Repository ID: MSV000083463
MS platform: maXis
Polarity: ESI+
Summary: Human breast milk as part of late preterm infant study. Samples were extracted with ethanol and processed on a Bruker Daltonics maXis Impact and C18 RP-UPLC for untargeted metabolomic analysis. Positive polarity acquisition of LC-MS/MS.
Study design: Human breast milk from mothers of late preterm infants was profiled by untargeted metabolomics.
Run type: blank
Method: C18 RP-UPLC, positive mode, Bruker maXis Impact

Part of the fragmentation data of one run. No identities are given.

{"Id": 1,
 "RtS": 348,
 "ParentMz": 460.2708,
 "peak_list": [[119.0854, 999], [135.0789, 612], [107.0829, 124], [120.0873, 122], [136.0856, 83], [281.1354, 49]]}

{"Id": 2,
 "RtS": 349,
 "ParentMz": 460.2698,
 "peak_list": [[119.0842, 999], [135.0804, 607], [107.0844, 143], [120.0888, 139], [133.0643, 57], [281.1372, 46], [147.0643, 45], [91.0542, 43]]}

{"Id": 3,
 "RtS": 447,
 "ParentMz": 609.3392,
 "peak_list": [[609.3399, 999], [607.3292, 125]]}

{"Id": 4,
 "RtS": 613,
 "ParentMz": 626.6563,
 "peak_list": [[623.0307, 999], [624.0322, 561], [625.0387, 114], [622.0323, 81], [541.0123, 68], [190.9032, 62], [542.0073, 59], [478.9908, 58], [476.9999, 31], [457.9867, 30]]}

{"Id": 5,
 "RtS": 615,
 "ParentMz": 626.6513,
 "peak_list": [[623.0323, 999], [624.0339, 543], [541.0082, 134], [625.0358, 72], [477.9924, 56], [190.9041, 47], [559.0266, 38], [542.0145, 37], [540.0078, 35], [478.9865, 30]]}
